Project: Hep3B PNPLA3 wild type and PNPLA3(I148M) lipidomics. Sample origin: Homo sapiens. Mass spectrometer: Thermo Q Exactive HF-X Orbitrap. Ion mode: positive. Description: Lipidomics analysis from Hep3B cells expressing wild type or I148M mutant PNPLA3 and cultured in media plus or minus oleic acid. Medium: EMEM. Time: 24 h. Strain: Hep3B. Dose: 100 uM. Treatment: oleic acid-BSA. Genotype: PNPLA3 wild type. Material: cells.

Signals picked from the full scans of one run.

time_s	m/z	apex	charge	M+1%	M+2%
543	657.5926	4.6e6	1	48	-
543	769.4991	1.9e6	-	-	-
543	639.5823	1.1e6	1	44	-
543	772.5483	6.6e5	1	48	-
545	808.5122	2.2e6	1	44	14
545	679.5767	7.8e5	1	48	-
547	706.4801	1.7e6	1	43	15
547	1153.7202	1.6e6	1	68	29
547	776.5780	1.4e6	-	-	-
547	690.5059	1.1e6	-	-	-
547	674.6199	7.1e5	-	-	-
548	637.6246	1.1e6	-	-	-
549	683.6086	2.6e6	1	47	-
549	864.5743	1.2e6	1	48	-
550	700.4887	6.3e6	1	37	-
550	770.5011	7.8e5	-	-	-
551	311.2578	7.3e6	1	22	2
551	747.5167	4.4e6	1	40	-
551	739.5146	1.0e6	-	-	-
552	814.5590	5.6e6	1	54	-
552	361.2735	2.7e6	1	22	-
552	797.5318	1.6e6	1	35	-
552	707.0211	8.0e5	-	-	-
552	696.1621	7.8e5	-	-	-
552	716.4631	7.7e5	1	39	-
552	819.5145	7.4e5	-	-	-
555	659.5128	9.7e5	1	35	-
556	854.5689	4.9e6	1	56	22
557	766.5379	5.7e6	1	52	16
557	823.5466	1.5e6	1	32	-
557	1010.6630	8.0e5	1	67	-
558	840.5742	6.2e6	1	49	18
558	387.2890	2.5e6	1	28	-
558	634.4798	6.8e5	-	-	-
558	845.5304	6.7e5	1	57	-
562	623.5027	4.0e6	1	47	-
562	883.5328	1.5e6	1	49	-
563	337.2735	7.2e6	1	22	-
563	900.5596	4.6e6	1	57	21
563	773.5319	4.0e6	1	48	11
563	716.5215	2.3e6	-	-	-
563	795.5155	1.7e6	1	54	-
563	784.4875	1.1e6	1	52	-
563	812.5233	9.5e5	1	47	40
563	724.4925	6.5e5	1	37	-
564	826.5350	4.6e6	1	53	-
564	874.5578	1.7e6	1	46	-
564	816.5742	1.5e6	1	62	-
564	363.2891	9.7e5	1	25	-
564	749.5598	8.3e5	-	-	-
565	880.5852	1.6e6	1	63	-
566	662.4753	1.8e6	1	44	-
566	727.5721	1.5e6	1	47	-
567	704.5793	2.9e6	1	39	-
567	704.5948	2.0e6	1	42	-
568	748.5536	2.1e6	-	-	-
568	699.0846	1.2e6	-	-	-
568	717.5260	1.0e6	-	-	-
568	710.0240	9.5e5	-	-	-
568	794.4920	8.1e5	-	-	-
569	926.5749	5.4e6	1	53	17
569	649.5183	3.7e6	1	49	14
569	776.5192	3.1e6	1	51	-
569	909.5472	1.7e6	1	54	16
569	621.4868	8.9e5	-	-	-
569	931.5291	7.1e5	1	61	-
569	1408.0368	6.5e5	1	108	57
569	862.4778	6.4e5	1	39	-
570	742.4778	2.0e6	1	43	19
571	682.4813	1.2e6	1	35	-
572	750.5070	2.4e6	1	47	-
573	830.4984	1.4e6	1	57	-
573	214.3815	6.9e5	-	-	-
574	623.5022	1.3e6	1	44	-
574	708.4791	8.5e5	1	42	-
574	712.4909	6.8e6	1	41	12
574	700.5275	1.4e6	1	48	-
574	608.4644	1.1e6	1	46	-
574	566.4184	9.0e5	1	37	-
575	677.5592	4.6e6	1	43	14
575	524.5041	7.9e5	1	34	-
576	830.5692	7.7e6	1	56	-
579	768.4931	2.5e6	-	-	-
579	742.5377	2.0e6	1	44	-
579	856.5111	1.2e6	-	-	-
579	857.5135	1.2e6	1	37	-
579	924.2698	8.7e5	1	79	59
580	649.5180	1.4e6	-	-	-
580	727.5442	6.1e5	-	-	-
581	888.4962	6.5e5	1	59	-
582	788.5223	4.4e6	1	54	13
582	774.5723	2.1e6	-	-	-
582	730.6364	1.0e6	-	-	-
583	881.5153	2.4e6	1	50	-
583	1244.7822	1.6e6	1	63	37
583	726.5434	1.2e6	-	-	-
583	214.3809	1.0e6	-	-	-
583	1511.0875	8.2e5	-	-	-
583	708.5538	7.0e5	-	-	-
583	722.5893	6.6e5	-	-	-
583	1589.0662	6.6e5	1	89	-
583	1227.7570	4.0e6	1	68	36
583	1040.6739	1.3e6	1	64	-
583	760.4877	9.6e5	1	61	-
583	766.5955	8.6e5	-	-	-
584	780.6380	1.0e6	-	-	-
584	676.5257	9.3e5	-	-	-
585	711.5407	7.7e6	1	46	14
585	325.2735	2.3e6	1	27	-
585	1249.7388	1.6e6	1	66	-
585	523.4722	1.6e6	1	30	-
585	597.4880	1.5e6	1	51	-
585	761.5330	1.4e6	1	43	-
585	721.5863	1.4e6	-	-	-
585	769.4976	1.2e6	-	-	-
585	824.5488	8.2e5	-	-	-
585	725.7905	8.1e5	-	-	-
585	684.2953	8.1e5	-	-	-
585	694.8828	7.3e5	-	-	-
585	736.5461	6.7e5	-	-	-
585	1468.0389	6.7e5	1	91	-
586	688.4913	4.3e6	1	46	15
586	778.5595	2.5e6	1	52	-
586	750.5641	1.5e6	1	46	-
586	1460.0673	1.1e6	1	91	55
586	1510.0834	9.3e5	-	-	-
586	730.8975	7.2e5	-	-	-
587	816.5742	3.7e6	1	53	-
587	775.5777	1.0e6	-	-	-
588	840.5740	7.7e6	1	52	19
588	387.2889	3.1e6	1	35	-
588	363.2890	2.3e6	1	28	-
588	730.4769	2.1e6	1	38	-
588	823.5493	2.1e6	-	-	-
588	340.2925	2.0e6	-	-	-
588	736.3440	1.8e6	-	-	-
588	724.7993	1.8e6	-	-	-
588	799.5484	1.2e6	1	67	-
588	845.5300	8.6e5	-	-	-
588	737.3607	7.8e5	-	-	-
588	1574.1007	7.8e5	-	-	-
588	784.5670	6.4e5	-	-	-
589	733.5468	8.1e6	1	15	-
589	856.5847	5.4e6	1	61	-
589	730.4614	2.6e6	1	46	-
589	838.5576	1.4e6	1	58	-
589	923.4961	1.3e6	1	50	-
589	1665.0991	6.4e5	-	-	-
589	730.3736	6.1e5	-	-	-
590	852.5593	5.7e6	1	54	18
590	1615.0794	1.9e6	1	90	47
590	1793.0732	1.0e6	-	-	-
590	731.6022	9.6e5	-	-	-
590	826.5941	8.3e5	1	61	-
590	1623.0541	8.0e5	1	72	-
591	907.5305	6.7e6	1	60	20
591	1787.1168	3.6e6	1	96	58
591	1770.0887	9.3e5	1	114	72
591	760.5819	1.1e6	-	-	-
591	929.5117	9.0e5	1	59	-
591	1619.0383	7.3e5	1	79	63
591	698.4980	6.4e5	-	-	-
592	549.4874	8.4e6	1	39	8
592	1669.0539	7.0e5	1	111	-
593	792.5534	7.3e6	1	54	-
593	721.5027	1.2e6	1	45	-
594	536.5038	7.3e5	-	-	-
595	756.4762	1.3e6	1	52	-
595	720.4947	1.1e6	-	-	-
595	814.5349	7.9e5	1	64	-
595	282.2789	6.5e5	-	-	-
596	928.5912	3.1e6	1	62	17
596	651.5345	1.8e6	1	53	-
596	806.4957	1.5e6	1	54	-
596	911.5663	8.7e5	1	56	-
597	719.5704	3.0e6	1	46	-
599	714.5058	8.1e6	1	44	-
600	778.5354	7.3e6	1	48	-
600	861.5478	1.3e6	-	-	-
600	822.5270	6.7e5	-	-	-
600	738.5329	1.3e6	1	46	-
600	800.5893	6.2e5	-	-	-
601	750.5075	5.6e6	1	39	-
601	601.5186	3.9e6	1	37	13
601	878.5748	3.6e6	1	50	21
601	832.5107	2.5e6	1	48	-
601	764.5487	2.2e6	-	-	-
601	686.5564	9.8e5	-	-	-
601	1620.0483	6.4e5	1	131	-
602	575.5032	8.2e6	1	44	-
602	818.5691	6.6e6	1	51	13
602	715.5741	4.8e6	1	44	-
602	870.5226	9.1e5	-	-	-
603	774.2199	2.4e6	-	-	-
603	786.9660	2.3e6	-	-	-
603	747.5171	1.5e6	1	37	-
603	787.9819	1.1e6	-	-	-
603	722.5698	1.1e6	-	-	-
604	824.5914	2.9e6	1	46	-
604	882.5990	1.6e6	1	82	-
